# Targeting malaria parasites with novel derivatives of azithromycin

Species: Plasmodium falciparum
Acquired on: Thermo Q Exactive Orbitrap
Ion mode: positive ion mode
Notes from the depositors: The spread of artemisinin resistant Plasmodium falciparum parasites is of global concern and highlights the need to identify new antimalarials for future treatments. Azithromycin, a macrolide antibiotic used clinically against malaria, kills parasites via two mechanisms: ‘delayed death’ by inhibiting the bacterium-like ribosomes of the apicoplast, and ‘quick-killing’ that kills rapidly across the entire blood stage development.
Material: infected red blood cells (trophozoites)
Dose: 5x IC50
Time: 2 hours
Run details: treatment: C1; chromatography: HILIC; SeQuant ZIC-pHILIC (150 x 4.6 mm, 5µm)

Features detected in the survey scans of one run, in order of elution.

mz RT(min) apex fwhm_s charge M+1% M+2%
235.689 9.12 4.6e4 14 - - -
874.303 9.12 4.3e4 13 - - -
139.050 9.12 3.7e4 12 - - -
256.149 9.12 3.7e4 5 - - -
213.178 9.12 3.3e4 5 - - -
581.837 9.12 3.2e4 7 - - -
285.242 9.12 2.9e4 5 - - -
453.240 9.12 2.5e4 8 - - -
1094.749 9.14 1.1e5 22 - - -
552.811 9.14 9.0e4 164 - - -
175.108 9.14 7.4e4 29 - - -
1125.749 9.14 5.9e4 5 - - -
759.320 9.14 5.2e4 8 - - -
462.851 9.14 4.9e4 13 - - -
374.237 9.14 4.7e4 23 - - -
916.293 9.14 3.9e4 10 - - -
816.703 9.14 3.2e4 18 - - -
128.071 9.15 4.2e4 12 - - -
1042.268 9.15 3.7e4 10 - - -
854.292 9.15 2.6e4 18 - - -
131.162 9.17 8.8e4 42 - - -
675.337 9.17 5.6e4 12 - - -
885.795 9.17 4.6e4 17 - - -
227.131 9.17 4.4e4 10 - - -
340.294 9.17 4.1e4 8 - - -
464.836 9.17 3.8e4 16 - - -
393.312 9.17 3.7e4 14 - - -
623.828 9.17 3.4e4 14 - - -
1011.768 9.17 3.1e4 17 - - -
1052.759 9.19 1.4e5 115 - - -
503.011 9.19 4.3e4 12 - - -
1116.734 9.19 3.5e4 14 - - -
896.284 9.19 3.4e4 11 - - -
917.767 9.19 3.2e4 13 - - -
1088.078 9.19 3.0e4 16 - - -
1179.234 9.19 2.5e4 12 - - -
296.052 9.19 2.4e4 12 - - -
298.151 9.20 1.4e5 14 1 11 -
241.155 9.20 1.3e5 19 - - -
1032.754 9.20 7.9e4 11 - - -
256.059 9.20 6.9e4 9 - - -
466.844 9.20 5.9e4 5 - - -
1147.732 9.20 5.2e4 5 - - -
864.784 9.20 4.2e4 23 - - -
365.207 9.20 3.2e4 12 - - -
239.089 9.20 2.4e4 16 - - -
580.366 9.22 4.1e4 9 - - -
318.144 9.22 3.7e4 12 - - -
178.123 9.22 3.3e4 8 - - -
224.100 9.22 2.8e4 9 - - -
862.811 9.23 8.5e4 145 - - -
1041.769 9.23 7.7e4 10 - - -
948.769 9.25 6.6e4 9 - - -
433.884 9.25 4.5e4 7 - - -
1032.091 9.25 4.3e4 5 - - -
150.113 9.27 1.6e5 53 - - -
610.865 9.27 1.4e5 136 - - -
612.836 9.27 6.0e4 6 - - -
614.809 9.27 4.1e4 12 - - -
251.164 9.27 4.0e4 6 - - -
1231.710 9.27 3.9e4 16 - - -
208.939 9.27 3.3e4 11 - - -
326.280 9.27 3.2e4 4 - - -
738.811 9.28 9.6e4 78 - - -
1220.721 9.28 8.4e4 78 - - -
308.568 9.28 3.6e4 9 - - -
927.286 9.28 3.6e4 6 - - -
636.794 9.28 2.6e4 18 - - -
128.963 9.28 2.6e4 8 - - -
235.118 9.28 2.5e4 42 - - -
1105.738 9.30 7.0e4 31 - - -
383.687 9.30 4.8e4 16 - - -
1095.748 9.30 4.4e4 10 - - -
780.804 9.30 4.2e4 10 - - -
1242.702 9.30 4.1e4 20 - - -
812.304 9.30 3.5e4 9 - - -
875.776 9.30 3.4e4 9 - - -
284.222 9.30 3.4e4 18 - - -
853.794 9.31 9.2e4 78 - - -
1021.757 9.31 7.6e4 24 - - -
217.180 9.31 3.6e4 5 - - -
1167.736 9.31 3.5e4 5 - - -
453.409 9.33 5.5e4 37 - - -
592.832 9.33 4.0e4 8 - - -
706.340 9.33 3.5e4 9 - - -
340.426 9.33 2.6e4 12 - - -
227.145 9.33 2.6e4 7 - - -
118.086 9.35 1.3e5 41 - - -
229.155 9.35 7.4e4 14 - - -
357.283 9.35 4.7e4 9 - - -
833.783 9.35 2.8e4 8 - - -
1114.757 9.36 6.1e4 50 - - -
622.356 9.36 4.4e4 8 - - -
790.822 9.36 3.7e4 7 - - -
235.921 9.36 2.7e4 31 - - -
789.618 9.36 2.3e4 19 - - -
663.848 9.38 1.6e5 122 - - -
1063.750 9.38 5.7e4 9 - - -
172.116 9.38 4.5e4 5 - - -
976.101 9.38 4.2e4 6 - - -
